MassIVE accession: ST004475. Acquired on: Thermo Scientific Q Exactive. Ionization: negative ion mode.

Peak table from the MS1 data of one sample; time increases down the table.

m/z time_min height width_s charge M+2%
83.049 13.87 3.4e4 9 - -
155.064 13.87 3.2e4 11 - -
96.939 13.88 5.5e4 6 - -
140.963 13.91 1.6e5 12 - -
141.071 13.94 1.6e5 13 - -
96.939 13.94 4.6e4 9 - -
83.049 13.94 3.8e4 20 - -
141.070 14.01 1.6e5 11 - -
155.064 14.04 3.3e4 12 - -
154.940 14.07 3.6e4 10 - -
140.963 14.10 1.6e5 9 - -
96.939 14.10 5.4e4 23 - -
141.071 14.12 1.6e5 11 - -
130.051 14.13 6.7e4 3 - -
144.067 14.13 4.9e4 3 - -
299.202 14.13 4.5e4 4 - -
120.988 14.13 4.4e4 4 - -
83.001 14.13 4.2e4 23 - -
121.073 14.13 3.9e4 4 - -
165.078 14.13 3.5e4 3 - -
98.974 14.13 3.2e4 3 - -
97.000 14.20 5.0e4 4 - -
96.939 14.22 4.9e4 13 - -
154.941 14.22 3.5e4 13 - -
83.001 14.22 3.5e4 13 - -
105.955 14.25 3.4e4 5 - -
140.964 14.30 1.6e5 13 - -
140.963 14.33 1.5e5 4 - -
141.071 14.35 1.6e5 18 - -
97.001 14.35 4.9e4 14 - -
105.955 14.35 4.1e4 41 - -
156.999 14.37 1.2e5 50 - -
83.049 14.42 3.8e4 41 - -
120.038 14.44 1.8e5 3 1 -
116.035 14.44 1.1e5 3 - -
92.035 14.44 5.3e4 3 - -
118.051 14.44 3.8e4 4 - -
77.015 14.44 3.4e4 5 - -
140.963 14.53 1.6e5 15 - -
246.981 14.62 5.0e4 125 - -
141.071 14.64 1.6e5 30 - -
204.971 14.73 6.8e4 121 - -
141.070 14.74 1.6e5 16 - -
96.939 14.78 4.3e4 15 - -
140.964 14.80 1.6e5 9 - -
143.991 14.84 6.2e4 129 - -
83.049 14.89 3.8e4 29 - -
140.963 14.90 1.4e5 6 - -
140.964 14.98 1.6e5 18 - -
156.999 15.02 1.1e5 58 - -
181.009 15.07 7.8e4 132 - -
141.070 15.08 1.5e5 4 - -
140.964 15.09 1.4e5 7 - -
140.963 15.12 1.6e5 5 - -
154.941 15.19 3.4e4 37 - -
198.954 15.20 5.2e4 139 - -
162.960 15.21 3.6e4 88 - -
140.963 15.26 1.7e5 18 - -
141.070 15.32 1.6e5 9 - -
97.000 15.37 5.5e4 8 - -
105.955 15.39 4.7e4 39 - -
140.964 15.40 1.8e5 7 - -
132.868 15.40 1.3e5 121 - -
224.803 15.40 6.1e4 14 - -
134.866 15.40 4.8e4 17 - -
136.863 15.40 3.4e4 7 - -
83.001 15.41 4.5e4 30 - -
203.056 15.41 3.1e4 30 - -
156.998 15.42 1.0e5 2 - -
134.865 15.42 7.1e4 22 - -
217.108 15.42 3.2e4 18 - -
213.015 15.43 5.4e4 344 - -
226.801 15.43 3.2e4 9 - -
141.071 15.44 1.7e5 9 - -
83.049 15.44 3.3e4 14 - -
203.023 15.45 5.5e4 26 - -
202.026 15.45 4.6e4 19 - -
241.108 15.45 3.4e4 13 - -
128.035 15.46 1.9e5 17 - -
158.082 15.46 9.1e4 2 - -
172.098 15.46 5.9e4 2 - -
139.020 15.46 4.7e4 18 - -
174.992 15.48 1.9e5 24 - -
141.071 15.48 1.7e5 10 - -
132.982 15.48 3.8e4 24 - -
218.006 15.51 8.1e4 22 - -
271.228 15.51 6.5e4 7 - -
172.098 15.51 6.3e4 9 - -
142.051 15.51 4.3e4 14 - -
505.988 15.51 3.7e4 13 - -
130.061 15.52 3.5e5 6 - -
74.024 15.52 2.8e5 13 - -
95.025 15.52 1.9e5 7 - -
94.030 15.52 1.8e5 9 - -
165.078 15.52 1.8e5 4 - -
124.040 15.52 1.4e5 7 - -
135.045 15.52 1.3e5 569 1 -
269.212 15.52 1.1e5 7 - -
108.046 15.52 1.0e5 7 - -
99.047 15.52 9.3e4 6 - -
87.020 15.52 8.5e4 13 - -
297.243 15.52 7.8e4 7 - -
213.150 15.52 7.6e4 13 - -
143.092 15.52 6.2e4 4 - -
152.083 15.52 6.0e4 4 - -
217.836 15.52 5.8e4 16 - -
137.072 15.52 5.1e4 10 - -
137.083 15.52 4.8e4 5 - -
157.108 15.52 4.7e4 7 - -
175.072 15.52 4.2e4 4 - -
92.025 15.52 4.0e4 10 - -
82.041 15.53 1.9e5 13 - -
102.056 15.53 1.7e5 19 - -
140.963 15.53 1.7e5 5 - -
112.041 15.53 1.6e5 7 - -
126.056 15.53 1.6e5 13 - -
184.098 15.53 1.6e5 9 - -
136.040 15.53 1.0e5 8 - -
118.041 15.53 9.6e4 9 - -
100.004 15.53 9.3e4 10 - -
151.051 15.53 8.8e4 7 - -
110.036 15.53 8.5e4 7 - -
159.103 15.53 8.0e4 10 - -
133.051 15.53 7.7e4 43 - -
125.036 15.53 7.6e4 7 - -
138.067 15.53 7.5e4 4 - -
346.260 15.53 7.2e4 7 - -
165.067 15.53 7.0e4 7 - -
110.025 15.53 6.7e4 10 - -
196.073 15.53 6.6e4 9 - -
111.057 15.53 6.3e4 4 - -
122.061 15.53 6.0e4 15 - -
139.051 15.53 5.3e4 5 - -
299.202 15.53 4.7e4 10 - -
132.057 15.53 4.3e4 5 - -
113.036 15.53 4.1e4 12 - -
115.051 15.53 3.7e4 10 - -
158.072 15.53 3.6e4 8 - -
95.050 15.53 3.3e4 13 - -
150.067 15.53 3.2e4 7 - -
181.062 15.53 3.2e4 15 - -
215.838 15.54 1.5e5 17 - -
88.040 15.54 1.3e5 11 - -
115.004 15.54 6.3e4 25 - -
125.072 15.54 3.3e4 9 - -
96.976 15.55 1.4e5 13 - -
97.000 15.55 1.1e5 4 - -
177.040 15.55 6.9e4 20 - -
158.939 15.56 2.0e5 8 - -
117.929 15.56 1.3e5 5 - -
145.098 15.56 9.4e4 7 - -
98.972 15.56 9.4e4 5 - -
121.073 15.56 6.9e4 2 - -
136.892 15.56 5.6e4 7 - -
272.883 15.56 5.4e4 5 - -
192.911 15.56 5.4e4 5 - -
159.939 15.56 3.4e4 15 - -
102.020 15.56 3.4e4 7 - -
155.083 15.56 3.4e4 5 - -
189.040 15.56 3.1e4 23 - -
134.895 15.57 1.9e5 5 - -
195.906 15.57 1.6e5 5 - -
143.916 15.57 1.2e5 7 - -
336.887 15.57 1.1e5 9 - -
236.953 15.57 7.8e4 4 - -
298.932 15.57 7.5e4 25 - -
179.056 15.57 6.4e4 20 - -
114.934 15.57 5.8e4 6 - -
434.864 15.57 5.2e4 8 - -
205.035 15.57 5.2e4 8 - -
125.055 15.57 5.0e4 5 - -
254.959 15.57 4.9e4 12 - -
131.083 15.57 3.8e4 6 - -
456.846 15.57 3.3e4 7 - -
216.928 15.58 3.6e5 11 - -
314.906 15.58 1.6e5 8 - -
163.025 15.58 1.0e5 9 - -
412.882 15.58 8.5e4 6 - -
197.895 15.58 8.1e4 5 - -
274.872 15.58 6.9e4 5 - -
173.009 15.58 6.3e4 8 - -
80.963 15.58 4.7e4 10 - -
178.884 15.58 3.1e4 4 - -
116.035 15.59 2.8e5 6 - -
124.052 15.59 2.7e5 6 - -
131.071 15.59 2.5e5 7 - -
130.051 15.59 2.0e5 2 - -
118.051 15.59 2.0e5 2 - -
105.017 15.59 1.8e5 3 - -
99.045 15.59 1.5e5 12 - -
145.087 15.59 1.5e5 7 - -
92.034 15.59 1.5e5 2 - -
137.036 15.59 1.5e5 9 - -
164.072 15.59 1.4e5 7 - -
144.067 15.59 1.3e5 7 - -
293.176 15.59 1.3e5 28 - -
158.082 15.59 1.2e5 4 - -
224.166 15.59 1.2e5 2 - -
121.073 15.59 1.2e5 2 - -
138.980 15.59 1.1e5 5 - -
144.045 15.59 9.6e4 9 - -
120.988 15.59 9.5e4 2 - -
122.025 15.59 9.4e4 10 - -
156.997 15.59 9.3e4 6 - -
173.082 15.59 9.1e4 19 - -
215.051 15.59 8.8e4 4 - -
104.021 15.59 8.1e4 4 - -
127.015 15.59 7.0e4 8 - -
173.118 15.59 6.8e4 10 - -
352.213 15.59 6.8e4 7 - -
140.977 15.59 6.5e4 7 - -
123.036 15.59 6.4e4 5 - -
233.103 15.59 6.4e4 29 - -
219.087 15.59 6.4e4 26 - -
99.009 15.59 6.2e4 44 - -
303.145 15.59 6.1e4 2 - -
105.019 15.59 5.9e4 7 - -
199.134 15.59 5.7e4 12 - -
72.993 15.59 5.6e4 10 - -
242.080 15.59 5.4e4 7 - -
305.161 15.59 5.1e4 12 - -
152.047 15.59 5.1e4 5 - -
141.030 15.59 4.8e4 6 - -
137.061 15.59 4.7e4 12 - -
166.062 15.59 4.4e4 7 - -
153.017 15.59 4.3e4 7 - -
201.150 15.59 4.1e4 7 - -
109.030 15.59 3.9e4 12 - -
152.072 15.59 3.8e4 7 - -
140.036 15.59 3.8e4 10 - -
187.134 15.59 3.7e4 3 - -
257.140 15.59 3.6e4 9 - -
255.197 15.59 3.4e4 12 - -
154.051 15.59 3.3e4 15 - -
140.072 15.59 3.3e4 15 - -
112.052 15.59 3.3e4 12 - -
317.161 15.59 3.2e4 16 - -
138.056 15.59 3.1e4 12 - -
227.129 15.59 3.1e4 10 - -
292.924 15.60 1.3e5 6 - -
198.918 15.61 6.8e4 12 - -
116.983 15.61 5.9e4 12 - -
158.925 15.61 4.3e4 7 - -
96.939 15.62 2.6e5 4 - -
254.913 15.62 2.4e5 9 - -
78.936 15.62 7.3e4 4 - -
236.903 15.62 4.8e4 8 - -
314.880 15.62 3.8e4 7 - -
168.043 15.62 3.2e4 8 - -
159.965 15.63 1.8e5 31 - -
252.924 15.63 8.2e4 131 - -
234.914 15.64 5.0e4 29 - -
155.064 15.67 4.9e4 27 - -
78.937 15.67 4.0e4 11 - -
198.983 15.67 3.2e4 37 - -
97.000 15.68 1.7e5 4 - -
96.960 15.71 3.0e5 5 - -
280.910 15.71 3.6e4 38 - -
175.946 15.73 3.8e4 33 - -
155.063 15.74 6.3e4 8 - -
173.957 15.74 3.3e4 7 - -
96.939 15.75 1.1e5 2 - -
140.964 15.75 9.0e4 8 - -
98.974 15.80 8.6e4 9 - -
173.957 15.82 3.3e4 7 - -
156.999 15.84 2.0e5 16 - -
98.025 15.86 2.8e5 2 - -
123.057 15.86 2.8e5 2 - -
165.078 15.86 2.4e5 2 - -
94.030 15.86 2.2e5 2 - -
124.052 15.86 2.0e5 2 - -
346.260 15.86 2.0e5 2 - -
124.040 15.86 1.7e5 2 - -
135.045 15.86 1.7e5 22 - -
97.041 15.86 1.6e5 2 - -
150.056 15.86 1.4e5 2 - -
111.057 15.86 1.4e5 2 - -
105.017 15.86 1.3e5 2 - -
138.067 15.86 1.3e5 2 - -
116.035 15.86 1.1e5 2 - -
151.051 15.86 1.1e5 2 - -
352.213 15.86 1.1e5 2 - -
139.097 15.86 1.1e5 4 - -
99.047 15.86 1.1e5 3 - -
108.046 15.86 1.1e5 2 - -
121.073 15.86 1.0e5 2 - -
132.057 15.86 9.8e4 4 - -
143.092 15.86 9.8e4 4 - -
92.034 15.86 9.5e4 2 - -
221.067 15.86 9.3e4 2 - -
118.051 15.86 9.3e4 3 - -
269.212 15.86 9.2e4 2 - -
144.045 15.86 9.2e4 2 - -
165.067 15.86 9.0e4 2 - -
152.083 15.86 8.6e4 3 - -
125.036 15.86 8.5e4 2 - -
137.072 15.86 8.3e4 3 - -
130.051 15.86 8.3e4 2 - -
153.067 15.86 8.2e4 2 - -
224.166 15.86 7.8e4 2 - -
417.322 15.86 7.4e4 15 1 -
254.115 15.86 7.1e4 2 - -
141.067 15.86 7.0e4 2 - -
196.073 15.86 7.0e4 2 - -
147.067 15.86 6.8e4 2 - -
127.051 15.86 6.5e4 2 - -
191.113 15.86 6.4e4 2 - -
233.103 15.86 6.3e4 2 - -
167.083 15.86 6.3e4 5 - -
155.083 15.86 6.0e4 2 - -
215.051 15.86 5.9e4 2 - -
473.218 15.86 5.7e4 3 - -
158.072 15.86 5.6e4 4 - -
220.073 15.86 5.6e4 4 - -
235.182 15.86 5.5e4 2 - -
123.036 15.86 5.4e4 2 - -
148.063 15.86 5.3e4 3 - -
150.067 15.86 5.2e4 3 - -
144.067 15.86 5.1e4 5 - -
138.056 15.86 4.9e4 3 - -
181.062 15.86 4.9e4 3 - -
165.038 15.86 4.6e4 4 - -
120.987 15.86 4.4e4 17 - -
197.093 15.86 4.1e4 9 - -
303.233 15.86 3.9e4 16 - -
107.036 15.86 3.9e4 3 - -
168.078 15.86 3.7e4 5 - -
169.062 15.86 3.6e4 4 - -
152.047 15.86 3.4e4 4 - -
279.233 15.86 3.4e4 38 - -
112.051 15.86 3.4e4 5 - -
202.072 15.86 3.3e4 2 - -
187.134 15.86 3.1e4 10 - -
97.001 15.87 9.1e4 7 - -
141.071 15.87 8.5e4 11 - -
140.963 15.88 1.1e5 11 - -
173.957 15.89 3.7e4 6 - -
98.974 15.91 7.4e4 63 - -
294.993 15.93 1.8e5 125 - -
200.943 15.94 8.6e4 135 - -
154.941 15.94 6.2e4 21 - -
94.951 15.94 3.4e4 11 - -
124.052 15.95 1.5e5 2 - -
135.051 15.95 1.2e5 2 - -
346.260 15.95 9.9e4 2 - -
269.212 15.95 7.1e4 3 - -
165.078 15.95 6.7e4 2 - -
118.051 15.95 5.8e4 2 - -
271.228 15.95 4.6e4 2 - -
158.082 15.95 4.0e4 2 - -
78.981 15.95 3.3e4 24 - -
96.960 15.96 3.1e5 6 - -
293.997 15.97 4.8e4 102 - -
140.964 16.00 1.0e5 7 - -
95.010 16.00 4.7e4 9 - -
96.960 16.01 3.0e5 18 - -
269.212 16.03 1.1e5 4 - -
224.166 16.03 8.9e4 4 - -
297.244 16.03 8.8e4 8 - -
271.228 16.03 7.3e4 4 - -
158.082 16.03 5.5e4 4 - -
215.051 16.03 4.5e4 4 - -
172.098 16.03 3.7e4 7 - -
145.098 16.05 6.1e4 6 - -
141.071 16.07 1.0e5 3 - -
98.025 16.12 2.5e5 2 - -
130.061 16.12 2.2e5 2 - -
124.052 16.12 1.4e5 8 - -
135.051 16.12 1.1e5 8 - -
121.074 16.12 1.1e5 2 - -
124.040 16.12 1.1e5 2 - -
118.051 16.12 9.9e4 2 - -
92.035 16.12 9.7e4 2 - -
120.988 16.12 9.7e4 2 - -
116.036 16.12 9.5e4 2 - -
165.078 16.12 7.9e4 2 - -
346.260 16.12 7.4e4 4 - -
84.009 16.12 6.9e4 4 - -
90.028 16.12 6.6e4 2 - -
130.051 16.12 6.2e4 2 - -
123.036 16.12 5.8e4 2 - -
191.113 16.12 5.8e4 3 - -
125.036 16.12 5.2e4 4 - -
104.021 16.12 5.2e4 7 - -
77.015 16.12 4.9e4 3 - -
138.067 16.12 4.5e4 7 - -
144.067 16.12 4.2e4 3 - -
152.083 16.12 3.8e4 6 - -
121.072 16.13 4.8e4 7 - -
140.963 16.15 1.0e5 6 - -
173.957 16.16 4.2e4 6 - -
124.052 16.17 1.2e5 2 - -
269.212 16.17 8.2e4 2 - -
224.166 16.17 6.7e4 2 - -
141.071 16.18 1.1e5 4 - -
97.000 16.18 9.7e4 4 - -
155.064 16.18 7.4e4 4 - -
157.006 16.20 8.9e4 38 - -
173.957 16.20 4.1e4 2 - -
140.963 16.21 1.1e5 12 - -
